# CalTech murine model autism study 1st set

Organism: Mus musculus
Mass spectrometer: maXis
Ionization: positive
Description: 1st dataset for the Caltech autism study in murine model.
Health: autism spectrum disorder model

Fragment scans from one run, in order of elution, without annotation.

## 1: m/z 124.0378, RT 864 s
{77.024, 123} {80.051, 84} {84.043, 68} {99.951, 105} {113.028, 84} {113.961, 298} {124.037, 999}

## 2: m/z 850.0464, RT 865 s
{178.955, 58} {329.980, 36} {370.937, 46} {372.777, 49} {388.982, 37} {408.090, 39} {452.940, 49} {485.234, 49} {487.844, 41} {502.723, 53} {543.960, 53} {549.221, 44} {563.957, 75} {564.982, 77} {586.945, 44} {615.652, 85} {667.693, 37} {675.977, 63} {697.008, 41} {710.812, 43} {710.852, 39} {718.708, 60} {721.674, 43} {722.597, 55} {734.531, 37} {807.995, 999} {808.990, 107} {810.007, 77}

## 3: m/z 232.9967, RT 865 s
{93.863, 75} {112.989, 75} {113.966, 94} {116.924, 72} {130.965, 94} {132.959, 211} {142.953, 281} {144.949, 97} {148.947, 81} {149.956, 154} {150.969, 91} {156.948, 75} {160.985, 72} {173.959, 284} {174.958, 178} {175.937, 94} {189.027, 78} {190.988, 106} {191.894, 75} {191.970, 999} {192.974, 87} {193.001, 75} {207.018, 91} {209.007, 91} {209.980, 263} {214.990, 81} {217.104, 72} {232.994, 160}

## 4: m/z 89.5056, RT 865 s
{75.986, 48} {77.001, 112} {77.998, 255} {82.995, 41} {86.005, 49} {87.004, 999} {87.073, 54}

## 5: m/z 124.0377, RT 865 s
{99.945, 108} {113.964, 278} {114.965, 60} {124.038, 999}

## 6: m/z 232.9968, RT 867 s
{82.067, 95} {98.976, 84} {111.969, 91} {113.963, 91} {118.939, 84} {131.970, 165} {132.957, 380} {136.954, 121} {142.950, 384} {148.978, 161} {149.959, 110} {150.970, 263} {156.955, 110} {158.937, 88} {160.985, 113} {162.968, 84} {170.937, 88} {173.964, 439} {174.984, 172} {189.005, 121} {190.984, 102} {191.969, 999} {192.982, 121} {208.949, 128} {209.983, 124} {210.983, 80} {211.860, 117} {227.001, 84}

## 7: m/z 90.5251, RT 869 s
{78.000, 309} {78.997, 94} {79.018, 82} {82.996, 220} {86.983, 88} {87.003, 999}

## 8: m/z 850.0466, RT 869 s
{212.911, 57} {216.952, 42} {258.740, 40} {317.938, 74} {319.933, 40} {425.729, 51} {451.949, 178} {532.195, 49} {539.345, 57} {543.038, 89} {563.964, 57} {567.670, 47} {617.052, 45} {624.995, 44} {644.229, 44} {655.924, 64} {657.973, 42} {675.990, 190} {704.195, 55} {733.214, 59} {807.922, 127} {807.993, 999} {808.996, 174} {809.991, 42} {813.542, 45} {817.722, 53} {834.078, 42} {850.049, 337}

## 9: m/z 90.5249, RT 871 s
{77.998, 117} {79.017, 155} {82.993, 84} {87.003, 999} {88.022, 147}

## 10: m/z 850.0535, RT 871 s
{175.984, 67} {236.966, 65} {295.929, 57} {299.929, 104} {320.928, 60} {335.969, 67} {339.927, 57} {348.976, 55} {372.993, 55} {431.941, 89} {464.010, 94} {468.650, 70} {543.947, 67} {547.009, 65} {551.662, 65} {556.159, 97} {563.970, 67} {588.747, 60} {615.408, 60} {675.984, 97} {726.260, 89} {766.762, 72} {770.599, 80} {781.792, 75} {807.403, 107} {807.998, 999} {808.999, 194} {809.985, 62}

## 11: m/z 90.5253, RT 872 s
{77.998, 288} {79.000, 56} {79.017, 89} {82.996, 69} {87.003, 999} {88.022, 61}

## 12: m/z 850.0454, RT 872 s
{232.908, 40} {246.912, 40} {248.916, 49} {264.963, 51} {275.920, 62} {276.972, 51} {319.932, 49} {328.963, 51} {348.979, 44} {472.972, 53} {476.669, 51} {479.946, 40} {553.799, 66} {563.971, 97} {613.872, 46} {635.955, 44} {675.994, 84} {677.000, 53} {689.871, 44} {732.438, 71} {740.901, 42} {747.577, 57} {807.477, 93} {807.865, 64} {807.999, 999} {809.010, 243} {813.680, 62} {850.056, 398}

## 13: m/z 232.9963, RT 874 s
{102.969, 130} {130.963, 202} {132.959, 627} {133.960, 157} {142.953, 211} {144.959, 134} {144.988, 148} {147.986, 125} {148.974, 125} {149.944, 206} {149.966, 161} {158.024, 170} {166.956, 170} {167.974, 193} {171.965, 157} {172.936, 148} {172.977, 206} {173.955, 331} {190.987, 502} {191.023, 170} {191.975, 999} {208.967, 170} {209.942, 134} {209.981, 533} {210.930, 184} {214.984, 166} {219.968, 139} {232.998, 193}

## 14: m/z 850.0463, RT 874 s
{288.987, 52} {302.914, 46} {338.930, 64} {342.877, 40} {359.949, 60} {410.993, 66} {417.712, 42} {451.946, 54} {539.610, 64} {544.980, 82} {563.966, 84} {566.183, 82} {594.850, 56} {653.917, 50} {699.660, 60} {701.694, 52} {723.761, 64} {731.683, 54} {737.668, 44} {738.744, 54} {766.810, 48} {791.029, 86} {792.524, 44} {807.999, 999} {809.017, 223} {810.012, 107} {830.706, 40} {850.048, 392}

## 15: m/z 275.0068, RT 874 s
{81.068, 101} {116.986, 186} {132.957, 332} {141.976, 133} {142.954, 235} {150.962, 222} {163.974, 129} {173.960, 882} {173.984, 409} {174.965, 198} {190.985, 129} {191.969, 999} {193.001, 113} {193.973, 166} {209.983, 570} {210.986, 101} {213.988, 255} {214.990, 206} {215.978, 150} {233.987, 619} {235.964, 174} {236.936, 121} {247.914, 105} {251.996, 230} {253.000, 117} {253.061, 121} {270.858, 113} {273.158, 113}

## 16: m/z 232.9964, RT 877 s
{117.962, 95} {130.963, 131} {132.959, 383} {141.967, 72} {142.955, 75} {143.951, 92} {145.964, 72} {147.966, 69} {148.971, 75} {149.958, 121} {150.963, 144} {163.019, 88} {173.958, 504} {174.969, 190} {175.059, 82} {176.026, 72} {176.985, 95} {186.033, 79} {189.921, 92} {190.962, 187} {191.972, 999} {192.972, 134} {193.963, 75} {196.922, 72} {201.908, 82} {209.021, 118} {209.979, 380} {224.885, 92}

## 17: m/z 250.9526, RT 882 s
{123.983, 54} {133.959, 118} {144.893, 135} {149.909, 64} {165.922, 101} {167.918, 172} {168.921, 195} {168.945, 84} {178.917, 74} {185.928, 437} {187.929, 81} {188.921, 74} {191.068, 87} {203.940, 242} {208.961, 71} {209.932, 296} {210.926, 77} {210.950, 71} {210.979, 71} {211.944, 67} {227.901, 108} {227.935, 999} {228.937, 98} {232.168, 71} {233.976, 64} {240.927, 111} {245.897, 57} {245.952, 118}

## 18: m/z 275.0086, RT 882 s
{114.939, 96} {132.955, 770} {142.950, 306} {149.966, 85} {150.966, 144} {153.021, 122} {155.945, 103} {155.974, 162} {159.937, 151} {165.911, 125} {168.983, 100} {173.941, 118} {173.960, 380} {181.955, 77} {184.112, 92} {189.978, 125} {190.986, 243} {191.971, 999} {192.973, 88} {203.087, 114} {210.936, 111} {214.985, 262} {229.997, 210} {233.000, 277} {233.766, 85} {233.993, 302} {251.989, 103} {252.953, 111}

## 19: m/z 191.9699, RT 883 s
{115.941, 79} {130.965, 94} {131.931, 75} {132.956, 563} {135.041, 131} {141.957, 68} {142.950, 131} {149.940, 68} {149.960, 101} {150.967, 263} {151.975, 83} {154.967, 94} {158.937, 120} {162.969, 94} {164.982, 83} {165.939, 86} {165.988, 68} {168.953, 86} {172.980, 90} {173.929, 75} {173.958, 605} {174.968, 270} {174.992, 79} {179.985, 83} {191.970, 999}

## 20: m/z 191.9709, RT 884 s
{119.079, 88} {130.995, 128} {132.953, 464} {134.957, 96} {134.997, 116} {136.945, 116} {142.951, 212} {144.957, 304} {145.029, 104} {147.990, 84} {149.015, 64} {150.967, 168} {151.969, 68} {162.991, 132} {163.972, 104} {167.965, 68} {169.993, 120} {173.022, 80} {173.965, 288} {174.973, 156} {191.970, 999}

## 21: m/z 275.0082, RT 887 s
{111.118, 109} {123.115, 109} {132.928, 173} {132.954, 481} {142.952, 413} {149.959, 236} {155.973, 413} {156.966, 213} {158.931, 186} {173.960, 545} {174.938, 114} {189.017, 168} {190.985, 127} {191.970, 999} {193.014, 109} {205.869, 100} {209.983, 318} {214.985, 318} {215.002, 213} {215.980, 241} {228.947, 136} {233.946, 118} {233.980, 581} {234.928, 114} {234.954, 159} {251.989, 545} {252.967, 204} {275.005, 123}

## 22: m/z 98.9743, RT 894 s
{87.003, 93} {97.004, 71} {98.974, 999}

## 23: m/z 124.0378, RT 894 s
{83.059, 28} {113.962, 37} {119.018, 37} {124.039, 999}

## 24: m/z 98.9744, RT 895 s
{98.512, 37} {98.974, 999}

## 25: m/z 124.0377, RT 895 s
{78.033, 51} {80.047, 48} {95.069, 22} {101.006, 37} {106.028, 48} {113.966, 35} {117.958, 55} {124.039, 999}

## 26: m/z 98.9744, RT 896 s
{87.016, 40} {98.974, 999}

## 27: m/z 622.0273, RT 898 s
{136.066, 136} {181.852, 108} {198.886, 156} {204.979, 88} {210.903, 140} {232.915, 112} {247.935, 120} {247.998, 88} {265.942, 88} {287.938, 124} {294.942, 92} {311.948, 96} {331.955, 92} {332.953, 120} {353.945, 120} {391.892, 165} {401.716, 120} {413.972, 132} {415.964, 92} {449.712, 92} {475.991, 197} {476.993, 88} {484.384, 88} {488.372, 112} {495.392, 88} {502.129, 180} {616.483, 104} {622.028, 999}

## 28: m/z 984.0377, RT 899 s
{248.915, 34} {319.928, 43} {483.006, 41} {555.689, 41} {563.976, 52} {565.957, 46} {677.978, 149} {684.727, 34} {752.672, 37} {789.986, 174} {874.270, 31} {917.582, 33} {920.346, 35} {921.784, 43} {922.011, 999} {923.010, 248}

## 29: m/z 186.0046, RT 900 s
{83.974, 48} {84.958, 267} {91.081, 58} {93.069, 48} {97.967, 121} {98.975, 999} {99.966, 63} {116.985, 180} {119.921, 59} {121.008, 82} {124.023, 52} {126.969, 52} {127.973, 132} {131.080, 52} {134.994, 81} {140.003, 58} {145.005, 345} {146.011, 86} {155.982, 48} {160.947, 48} {161.030, 48} {161.078, 58} {163.016, 405} {163.963, 69} {164.091, 50} {176.933, 52} {177.007, 48} {181.026, 77}

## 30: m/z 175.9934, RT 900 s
{77.035, 71} {84.077, 71} {90.948, 192} {91.051, 91} {97.991, 77} {98.975, 568} {100.942, 77} {111.986, 187} {115.959, 225} {116.985, 277} {128.948, 170} {129.990, 63} {131.949, 80} {132.958, 999} {133.928, 107} {136.883, 63} {142.954, 332} {149.961, 184} {149.984, 82} {150.968, 562} {155.975, 675} {156.971, 135} {157.971, 82} {158.948, 69} {168.979, 66} {171.034, 63} {172.953, 121} {173.980, 239}

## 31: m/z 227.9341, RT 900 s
{76.926, 92} {83.021, 88} {84.958, 690} {98.975, 999} {99.087, 171} {116.989, 226} {117.975, 79} {119.974, 134} {125.984, 272} {128.963, 84} {140.000, 594} {141.003, 75} {144.980, 163} {157.992, 109} {158.009, 481} {160.907, 88} {162.009, 121} {162.991, 96} {163.016, 88} {168.919, 67} {169.016, 84} {181.027, 84} {184.945, 92} {186.027, 150} {188.972, 88} {189.010, 134} {194.016, 155} {200.105, 125}

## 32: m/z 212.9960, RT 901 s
{84.958, 73} {90.902, 41} {90.947, 109} {100.942, 250} {110.970, 70} {116.982, 44} {126.025, 41} {128.948, 39} {129.969, 58} {132.956, 999} {133.925, 44} {140.960, 70} {142.953, 518} {148.976, 109} {149.958, 141} {150.967, 279} {153.977, 49} {154.068, 55} {155.973, 141} {158.940, 177} {171.962, 87} {172.973, 79} {173.959, 553} {183.015, 44} {187.997, 64} {191.970, 619} {194.976, 41} {209.981, 222}

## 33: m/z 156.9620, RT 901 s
{90.945, 168} {98.975, 462} {100.942, 180} {111.983, 289} {116.983, 112} {129.992, 64} {132.957, 999} {142.953, 572} {143.952, 32} {150.967, 434} {152.972, 51}
